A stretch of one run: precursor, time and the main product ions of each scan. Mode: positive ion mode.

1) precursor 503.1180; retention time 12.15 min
73.051(15)
131.040(4)
147.069(58)
148.071(11)
149.050(29)
149.070(5)
174.133(7)
214.163(4)
221.088(8)
248.995(23)
253.108(7)
265.024(53)
266.030(7)
281.057(100)
282.056(33)
283.056(17)
299.071(8)
321.167(42)
326.972(38)
327.970(13)
355.159(12)
399.191(4)

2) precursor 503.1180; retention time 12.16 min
73.051(11)
132.081(7)
147.069(61)
148.072(10)
149.048(39)
150.052(5)
174.133(8)
199.141(6)
221.090(6)
248.990(9)
249.996(6)
250.983(6)
265.025(37)
266.025(7)
281.056(100)
282.056(26)
283.060(13)
321.170(28)
322.178(6)
324.990(5)
326.971(35)
327.973(6)
328.971(4)
355.164(11)

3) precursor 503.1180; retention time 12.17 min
73.050(14)
147.069(52)
148.072(8)
149.049(20)
150.052(7)
174.133(8)
248.992(12)
249.994(8)
265.025(52)
266.028(8)
267.007(6)
281.058(100)
282.057(28)
283.056(16)
299.063(5)
321.170(34)
326.972(41)
327.970(8)
328.974(9)
400.996(4)

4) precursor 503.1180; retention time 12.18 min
73.049(11)
147.070(75)
149.048(27)
150.046(7)
221.091(10)
248.994(16)
265.025(39)
266.022(6)
267.031(5)
281.057(100)
282.056(28)
283.054(15)
321.172(34)
326.972(45)
327.971(5)
328.964(6)
355.159(12)
400.991(8)

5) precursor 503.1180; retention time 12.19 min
73.050(13)
147.069(55)
148.072(9)
149.049(31)
150.050(6)
174.135(5)
221.089(9)
248.998(16)
249.993(5)
265.025(34)
266.030(9)
267.008(8)
281.056(100)
282.057(20)
283.049(6)
321.169(22)
326.970(32)
327.970(7)
328.972(5)
355.156(5)

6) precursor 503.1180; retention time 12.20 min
73.051(12)
147.070(56)
148.073(8)
149.049(32)
174.135(7)
221.091(9)
248.994(17)
265.027(51)
266.027(11)
267.003(5)
281.058(100)
282.058(24)
283.053(25)
321.172(24)
324.997(4)
326.974(46)
327.975(7)
328.972(7)
355.157(5)

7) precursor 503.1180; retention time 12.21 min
73.049(14)
147.071(63)
148.071(10)
149.049(23)
150.051(8)
174.132(6)
207.037(6)
221.091(12)
248.993(19)
249.984(6)
250.989(6)
265.024(50)
266.028(9)
267.033(6)
281.056(100)
282.058(22)
283.053(13)
321.170(19)
324.995(6)
326.968(31)
326.987(9)
327.974(11)
328.964(7)
355.158(8)

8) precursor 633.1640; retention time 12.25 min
174.133(1)
633.160(100)

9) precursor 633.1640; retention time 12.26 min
174.134(1)
341.133(1)
633.161(100)

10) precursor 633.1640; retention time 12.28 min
91.055(1)
95.089(1)
135.118(2)
174.134(2)
194.062(1)
194.145(1)
227.025(1)
242.126(1)
280.713(1)
347.240(1)
352.330(1)
406.207(1)
474.672(1)
525.152(1)
596.754(1)
633.161(100)

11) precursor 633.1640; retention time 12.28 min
111.091(1)
116.048(1)
137.832(1)
158.107(1)
174.128(1)
186.135(1)
203.115(1)
231.137(1)
237.158(1)
280.705(1)
334.069(1)
336.095(1)
347.248(1)
376.071(1)
387.283(1)
439.337(1)
453.689(1)
586.604(1)
633.160(100)

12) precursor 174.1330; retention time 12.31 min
77.041(9)
89.043(6)
90.051(5)
91.057(29)
103.059(6)
106.069(11)
115.057(15)
117.061(42)
118.067(20)
127.057(8)
128.054(6)
130.069(61)
131.074(12)
132.083(17)
141.073(4)
143.077(23)
144.085(100)
145.090(18)
158.101(39)
159.107(9)

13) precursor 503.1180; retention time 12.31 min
73.050(18)
147.069(69)
148.069(13)
149.050(33)
174.131(17)
221.089(10)
248.993(20)
249.998(6)
253.104(5)
265.026(44)
266.026(7)
267.020(7)
281.058(100)
282.057(21)
283.055(9)
299.070(8)
321.169(63)
322.175(6)
326.975(43)
327.975(7)
328.976(8)
355.155(29)
471.237(8)

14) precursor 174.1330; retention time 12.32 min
77.041(9)
89.042(4)
91.058(41)
103.057(7)
106.068(14)
115.058(18)
116.059(4)
117.061(44)
118.068(21)
127.058(8)
128.052(6)
130.069(57)
131.076(14)
132.085(13)
143.077(22)
144.085(100)
145.090(19)
158.100(46)
159.106(11)
174.134(4)

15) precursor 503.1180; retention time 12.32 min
73.051(6)
147.069(38)
149.050(24)
174.133(11)
221.089(6)
248.993(17)
265.026(28)
266.023(7)
281.058(100)
282.060(16)
283.051(7)
299.058(4)
321.169(51)
322.171(7)
326.973(29)
355.154(24)
471.239(6)

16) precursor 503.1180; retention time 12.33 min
73.051(6)
147.070(54)
148.072(6)
149.050(27)
174.133(6)
248.994(15)
250.978(4)
265.023(38)
266.024(17)
281.059(100)
282.061(29)
283.053(10)
299.069(6)
321.171(63)
322.172(17)
326.971(50)
327.972(8)
328.963(4)
355.159(36)
356.164(6)
471.237(13)

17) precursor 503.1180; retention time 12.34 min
73.051(10)
147.070(55)
148.067(8)
149.048(25)
174.132(12)
221.090(5)
248.993(8)
250.977(4)
265.025(35)
266.023(7)
267.021(9)
281.058(100)
282.057(24)
283.058(17)
321.171(57)
322.173(7)
326.976(27)
327.974(10)
328.973(9)
341.023(5)
355.163(19)
471.242(8)

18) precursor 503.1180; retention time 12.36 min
73.050(14)
147.068(55)
148.070(13)
149.049(24)
174.135(12)
221.086(8)
248.995(12)
265.027(35)
266.027(9)
267.028(6)
281.057(100)
282.058(18)
283.056(10)
299.068(5)
321.173(26)
322.174(4)
326.974(28)
327.970(12)
355.154(9)
356.158(5)

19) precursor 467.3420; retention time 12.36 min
323.227(19)
324.230(2)
467.344(100)

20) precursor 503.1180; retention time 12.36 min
73.050(14)
147.070(50)
148.072(12)
149.051(22)
174.130(10)
194.152(5)
207.042(4)
221.090(5)
248.995(21)
249.999(4)
265.025(38)
266.027(9)
267.025(7)
281.057(100)
282.058(28)
283.054(9)
321.174(27)
326.972(23)
327.970(8)
328.973(7)
355.157(12)

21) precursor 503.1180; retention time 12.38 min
73.049(11)
147.069(50)
149.049(23)
174.134(5)
221.091(6)
248.993(9)
265.027(43)
266.026(7)
281.058(100)
282.060(21)
283.054(7)
321.168(17)
326.974(32)
327.978(6)
328.962(5)
471.226(5)

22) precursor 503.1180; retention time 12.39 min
73.049(13)
147.070(47)
148.071(7)
149.049(29)
150.050(4)
174.132(9)
221.092(9)
248.994(14)
265.025(36)
266.026(7)
267.016(8)
281.058(100)
282.057(20)
299.069(5)
300.074(4)
321.171(17)
326.971(31)
328.969(6)
471.245(5)

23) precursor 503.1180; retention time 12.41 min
73.050(7)
136.062(4)
147.069(49)
148.070(8)
149.049(32)
150.045(5)
174.132(6)
221.090(7)
248.992(26)
249.991(5)
250.986(6)
265.026(50)
266.025(12)
267.122(5)
281.057(100)
282.058(20)
283.055(20)
299.066(4)
321.170(37)
322.171(7)
326.972(42)
327.974(13)
328.975(8)
355.154(10)
471.238(16)

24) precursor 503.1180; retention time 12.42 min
73.050(7)
147.068(55)
148.072(6)
149.048(23)
150.049(5)
174.132(6)
207.039(5)
221.085(7)
248.992(19)
265.027(34)
266.033(4)
267.014(8)
281.057(100)
282.060(23)
283.054(11)
299.073(9)
321.171(37)
322.176(5)
326.973(28)
327.971(8)
355.158(12)
471.240(8)

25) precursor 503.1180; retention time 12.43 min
73.049(13)
147.069(42)
148.072(7)
149.051(21)
150.049(5)
174.136(4)
185.044(7)
187.056(4)
199.057(6)
200.065(6)
248.993(12)
265.026(37)
266.022(9)
267.018(8)
281.057(100)
282.056(18)
283.054(14)
299.067(4)
319.156(5)
321.171(79)
322.172(8)
326.972(32)
327.973(5)
328.968(6)
355.159(29)
471.242(18)
485.252(10)
487.263(4)

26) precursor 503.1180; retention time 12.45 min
73.051(6)
147.070(34)
149.048(19)
151.077(5)
185.041(9)
198.049(4)
199.058(8)
217.128(5)
221.086(5)
248.991(10)
252.064(5)
253.107(5)
265.024(28)
266.030(7)
267.122(7)
281.058(86)
282.059(19)
283.060(8)
321.169(100)
322.172(17)
326.973(21)
327.970(7)
355.157(47)
356.158(7)
471.238(17)
485.255(37)
486.256(7)
487.256(12)

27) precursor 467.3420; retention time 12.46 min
323.225(18)
324.232(2)
467.343(100)

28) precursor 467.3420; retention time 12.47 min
149.026(1)
172.115(1)
236.158(1)
265.175(1)
320.139(1)
323.226(13)
324.228(3)
387.147(1)
467.343(100)

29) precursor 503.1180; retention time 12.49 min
73.050(11)
132.003(10)
147.070(49)
149.048(25)
185.041(12)
199.059(10)
200.066(14)
217.125(17)
221.089(9)
248.994(11)
252.061(14)
265.028(49)
266.029(19)
267.122(13)
280.058(24)
281.057(95)
282.056(29)
283.058(14)
293.065(9)
321.169(50)
322.172(12)
326.972(29)
327.979(12)
355.155(28)
471.244(17)
485.257(100)
486.260(20)
487.254(46)

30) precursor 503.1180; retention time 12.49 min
121.107(7)
147.069(48)
149.050(30)
185.042(13)
186.050(11)
199.058(11)
200.064(17)
202.069(9)
217.129(15)
221.087(7)
248.996(18)
252.063(15)
265.026(49)
267.029(7)
267.124(14)
280.058(20)
281.057(100)
282.059(28)
283.053(13)
321.170(54)
322.173(9)
326.975(25)
327.969(8)
328.968(9)
355.156(26)
485.256(90)
486.259(20)
487.256(42)

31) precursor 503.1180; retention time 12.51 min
73.048(9)
147.069(52)
149.049(19)
150.052(6)
174.132(6)
185.044(10)
200.067(9)
217.129(6)
221.088(5)
248.996(14)
251.058(6)
252.062(6)
265.027(42)
266.028(10)
267.019(6)
267.124(11)
280.057(8)
281.056(100)
282.059(20)
283.056(8)
321.170(36)
326.973(36)
327.968(12)
328.969(6)
355.154(8)
485.257(45)
486.264(9)
487.254(21)

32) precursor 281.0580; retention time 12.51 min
117.061(13)
130.068(29)
131.078(21)
132.085(15)
143.075(38)
144.084(47)
145.090(13)
151.091(11)
157.090(27)
158.099(100)
159.107(15)
164.095(13)
165.111(11)
170.100(20)
171.106(17)
172.116(32)
173.133(11)
174.130(33)
178.113(14)
179.125(34)
182.096(12)
184.116(33)
185.127(18)
186.135(29)
198.134(13)
199.137(22)
200.148(32)
214.166(30)

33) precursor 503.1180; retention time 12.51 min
73.049(7)
147.070(56)
149.048(27)
174.131(5)
185.041(6)
199.063(5)
200.063(8)
217.127(5)
221.087(8)
248.990(15)
249.992(5)
265.025(44)
266.024(5)
267.028(5)
267.115(7)
280.057(6)
281.057(100)
282.059(26)
283.054(14)
321.173(19)
322.171(4)
326.973(36)
327.971(9)
355.156(10)
471.245(5)
485.257(36)
486.262(16)
487.252(13)

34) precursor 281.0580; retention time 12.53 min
117.062(19)
130.067(22)
131.077(50)
132.086(31)
143.076(23)
144.086(44)
146.102(16)
156.084(31)
157.092(21)
158.102(100)
159.103(18)
170.101(19)
171.107(46)
172.115(56)
173.124(19)
174.129(34)
179.125(31)
184.118(41)
185.121(23)
186.134(33)
194.146(30)
198.135(15)
200.149(54)
214.166(31)
215.175(13)
230.144(15)
235.130(12)
248.996(17)

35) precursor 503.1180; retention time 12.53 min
73.050(7)
147.069(44)
148.071(8)
149.050(23)
174.133(7)
200.067(6)
221.087(6)
248.991(9)
249.999(5)
265.026(44)
266.028(8)
281.058(100)
282.059(16)
283.056(9)
321.170(12)
326.974(36)
327.975(9)
328.972(8)
341.024(5)
355.153(6)
485.260(16)
486.261(7)
487.253(4)
487.286(4)

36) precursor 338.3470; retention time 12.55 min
88.078(14)
102.095(10)
256.269(100)
257.273(19)

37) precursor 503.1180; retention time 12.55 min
73.049(11)
147.069(51)
148.071(5)
149.048(28)
150.050(5)
174.130(14)
207.035(4)
221.089(8)
248.995(18)
249.996(6)
265.026(34)
266.025(7)
281.057(100)
282.057(24)
283.061(7)
311.300(7)
321.171(22)
326.974(23)
327.970(12)
328.973(5)
355.159(8)
485.250(6)
485.298(5)
487.260(5)

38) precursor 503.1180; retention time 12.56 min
73.050(12)
147.069(50)
149.050(21)
150.049(5)
174.132(10)
200.064(7)
207.038(6)
217.129(5)
221.092(10)
248.995(10)
250.991(5)
265.025(42)
266.026(9)
281.058(100)
282.056(27)
283.057(15)
299.067(6)
321.171(23)
322.172(6)
326.971(33)
327.974(6)
485.252(12)
485.284(6)
486.260(5)

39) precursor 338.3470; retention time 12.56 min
83.089(4)
88.079(14)
102.094(11)
256.270(100)
257.274(18)

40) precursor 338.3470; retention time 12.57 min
88.079(12)
102.094(9)
116.110(4)
256.269(100)
257.273(17)

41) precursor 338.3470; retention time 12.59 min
83.089(5)
88.079(15)
102.095(8)
134.097(4)
256.269(100)
257.272(17)

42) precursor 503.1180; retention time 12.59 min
73.050(12)
147.071(50)
148.070(6)
149.052(24)
150.054(5)
174.134(9)
221.087(6)
248.995(16)
249.989(4)
250.975(5)
265.025(38)
266.024(10)
281.057(100)
282.057(18)
283.054(14)
299.061(5)
321.168(17)
326.975(44)
327.974(12)
328.971(8)
485.281(4)
487.247(5)

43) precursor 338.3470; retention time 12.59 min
88.078(13)
93.073(4)
102.095(6)
134.100(6)
256.269(100)
257.272(13)

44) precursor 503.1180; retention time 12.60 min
73.051(11)
147.069(52)
148.072(7)
149.050(19)
174.135(8)
221.086(6)
248.993(21)
265.025(45)
266.023(7)
267.020(5)
281.058(100)
282.060(23)
321.167(11)
326.971(26)
327.968(13)
485.289(5)

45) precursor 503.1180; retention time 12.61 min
73.050(10)
147.070(53)
148.068(6)
149.049(36)
174.130(11)
207.036(4)
221.097(5)
248.993(17)
249.992(6)
265.025(45)
266.022(6)
267.019(8)
281.058(100)
282.057(20)
283.053(12)
299.060(5)
321.169(5)
326.973(44)
327.969(8)
328.975(4)
485.294(5)
487.296(5)

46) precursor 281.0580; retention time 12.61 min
117.062(48)
118.068(32)
130.069(33)
131.076(30)
132.083(48)
142.078(13)
143.075(20)
144.084(48)
145.091(25)
157.092(38)
158.101(100)
159.106(48)
160.115(12)
170.097(26)
171.107(23)
172.118(18)
174.131(59)
179.122(40)
184.115(59)
185.127(15)
186.132(34)
194.151(12)
198.132(64)
199.138(69)
200.148(52)
214.165(21)
248.992(15)
250.974(13)

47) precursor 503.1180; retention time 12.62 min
73.050(17)
147.069(59)
148.063(8)
149.048(33)
149.070(5)
174.132(5)
207.033(4)
214.048(4)
221.090(7)
248.996(10)
265.025(41)
266.020(7)
281.057(100)
282.057(11)
283.053(15)
299.071(4)
321.172(6)
326.974(35)
327.969(4)
328.967(8)
485.296(4)
487.291(5)

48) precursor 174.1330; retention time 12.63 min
77.042(7)
89.043(4)
91.058(24)
103.058(4)
106.069(9)
115.058(16)
116.062(6)
117.062(41)
118.067(17)
127.058(9)
128.055(7)
130.069(47)
131.075(10)
132.084(19)
143.077(22)
144.085(100)
145.090(15)
158.100(38)
159.106(11)

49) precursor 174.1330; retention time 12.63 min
77.041(11)
89.041(5)
91.057(34)
103.058(11)
106.069(9)
115.058(20)
116.064(5)
117.061(49)
118.068(18)
127.058(10)
128.057(7)
130.068(61)
131.074(11)
132.084(14)
142.077(6)
143.077(20)
144.085(100)
145.090(17)
158.100(48)
159.106(7)

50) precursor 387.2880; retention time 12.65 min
158.101(4)
184.116(18)
198.132(48)
199.140(100)
200.143(10)
214.164(46)
215.168(6)
315.191(5)
329.206(8)
341.208(13)
342.214(23)
343.218(7)
355.223(4)
356.232(11)
357.239(94)
358.241(20)
371.255(30)
372.262(16)
387.286(27)

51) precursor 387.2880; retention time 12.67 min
149.027(8)
157.094(4)
158.100(8)
174.132(5)
184.116(23)
198.132(35)
199.141(100)
200.143(11)
214.164(54)
215.169(10)
315.194(5)
329.205(8)
341.206(13)
342.214(23)
343.222(6)
355.222(7)
356.235(17)
357.238(87)
358.241(25)
371.256(30)
372.261(14)
387.287(41)

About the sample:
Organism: Bacillus velezensis
Acquired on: Xevo G2 Q-Tof
Preparation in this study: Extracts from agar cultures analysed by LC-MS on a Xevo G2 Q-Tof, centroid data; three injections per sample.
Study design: Bacillus velezensis was grown alone and in co-culture with the pathogens Burkholderia glumae, Gaeumannomyces graminis and Rhizoctonia solani on LB or PDA. Extracts from monocultures, co-culture zones and interaction zones were compared with medium blanks to study metabolites produced during antagonism.
Sample: medium: PDA; treatment: monoculture (no co-culture partner)
Project: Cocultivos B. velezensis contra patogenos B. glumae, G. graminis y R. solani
